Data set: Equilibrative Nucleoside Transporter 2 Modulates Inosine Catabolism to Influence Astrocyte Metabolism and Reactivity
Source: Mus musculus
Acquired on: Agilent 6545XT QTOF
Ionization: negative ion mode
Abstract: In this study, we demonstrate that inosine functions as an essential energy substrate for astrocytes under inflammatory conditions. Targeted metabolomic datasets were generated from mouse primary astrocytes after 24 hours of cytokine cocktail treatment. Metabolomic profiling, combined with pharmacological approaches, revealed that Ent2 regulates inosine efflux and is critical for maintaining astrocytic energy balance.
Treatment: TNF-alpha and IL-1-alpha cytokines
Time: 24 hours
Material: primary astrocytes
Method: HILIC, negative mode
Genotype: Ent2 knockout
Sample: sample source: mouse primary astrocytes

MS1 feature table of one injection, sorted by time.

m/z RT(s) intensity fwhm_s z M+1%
462.6 687 3.0e2 11 - -
237.6 688 3.8e2 9 - -
490.1 688 2.9e2 7 - -
726.1 688 2.5e2 4 - -
525.6 688 3.8e2 32 - -
483.1 688 3.6e2 19 - -
475.1 690 3.1e2 4 - -
456.0 690 3.1e2 12 - -
525.1 690 2.8e2 11 - -
544.4 690 3.6e2 12 - -
451.6 690 3.6e2 16 - -
272.9 691 2.8e2 3 - -
395.1 692 3.3e2 4 - -
508.1 692 3.7e2 2 - -
396.9 694 3.2e2 3 - -
717.1 695 3.4e2 23 - -
623.1 696 3.6e2 14 - -
419.1 696 3.1e2 8 - -
256.1 696 3.0e2 7 - -
490.1 697 2.5e2 5 - -
281.5 697 3.7e2 33 - -
116.9 698 3.6e2 3 - -
467.4 698 3.4e2 6 - -
237.6 698 3.5e2 9 - -
391.1 699 3.5e2 13 - -
395.1 700 2.4e2 3 - -
456.0 700 3.6e2 5 - -
156.9 701 2.6e2 5 - -
434.1 702 3.6e2 21 - -
622.8 702 3.4e2 3 - -
87.0 703 3.3e2 4 - -
272.1 704 2.8e2 6 - -
525.1 704 2.5e2 3 - -
462.6 705 3.5e2 9 - -
80.9 707 3.5e2 6 - -
281.5 708 3.8e2 3 - -
490.1 708 2.4e2 3 - -
451.7 709 2.2e2 3 - -
462.5 711 3.7e2 2 - -
456.0 712 3.6e2 3 - -
544.4 712 3.5e2 16 - -
79.0 713 3.4e2 7 - -
174.0 714 3.7e2 15 - -
281.5 715 3.1e2 5 - -
483.1 719 3.4e2 4 - -
484.4 719 3.5e2 7 - -
617.4 720 3.4e2 7 - -
463.7 723 3.1e2 4 - -
469.4 723 3.1e2 3 - -
79.0 726 3.5e2 18 - -
489.1 727 3.2e2 9 - -
467.1 727 2.4e2 3 - -
73.0 728 2.8e2 4 - -
484.4 728 2.7e2 6 - -
483.1 730 2.9e2 4 - -
489.7 735 3.6e2 7 - -
517.1 736 3.2e2 4 - -
79.0 740 3.2e2 4 - -
478.4 740 3.1e2 12 - -
608.1 741 2.8e2 6 - -
489.4 743 3.4e2 9 - -
78.9 743 3.1e2 3 - -
477.4 747 3.7e2 4 - -
99.0 748 2.7e2 3 - -
477.4 750 3.0e2 15 - -
120.0 750 2.7e2 4 - -
99.0 755 3.6e2 3 - -
80.9 758 3.3e2 6 - -
516.6 762 2.9e2 7 - -
78.9 762 2.5e2 5 - -
508.1 764 2.9e2 10 - -
78.0 769 3.6e2 6 - -
136.9 769 2.7e2 4 - -
463.0 770 3.6e2 7 - -
131.0 775 2.8e2 3 - -
517.1 778 2.7e2 5 - -
484.1 779 3.3e2 5 - -
416.1 784 3.1e2 6 - -
416.1 791 2.6e2 3 - -
231.0 792 2.9e2 10 - -
483.4 795 2.8e2 10 - -
80.9 797 3.3e2 3 - -
69.0 797 3.1e2 4 - -
136.9 799 2.5e2 3 - -
189.0 802 3.4e2 17 - -
131.0 802 2.8e2 5 - -
478.1 803 2.7e2 8 - -
131.0 809 2.7e2 5 - -
131.0 815 3.2e2 15 - -
121.0 820 3.6e2 17 - -
281.0 825 2.8e2 5 - -
83.0 829 3.4e2 13 - -
69.0 838 3.6e2 10 - -
131.0 838 3.0e2 12 - -
217.0 839 3.3e2 6 - -
157.0 840 2.7e2 3 - -
83.0 842 3.0e2 6 - -
147.0 855 3.5e2 6 - -
83.0 856 3.5e2 10 - -
231.0 856 3.4e2 27 - -
157.0 866 3.6e2 21 - -
131.0 866 3.3e2 6 - -
69.0 878 3.8e2 33 - -
197.0 880 2.7e2 6 - -
157.0 881 3.7e2 25 - -
131.0 885 3.1e2 4 - -
83.0 885 3.4e2 3 - -
197.0 885 3.2e2 9 - -
69.0 897 3.8e2 18 - -
121.0 902 3.4e2 5 - -
131.0 903 2.8e2 5 - -
69.0 905 3.2e2 4 - -
131.0 909 2.9e2 4 - -
157.0 912 2.9e2 6 - -
121.0 919 3.3e2 7 - -
69.0 923 3.6e2 16 - -
157.0 925 3.5e2 9 - -
83.0 947 2.9e2 3 - -
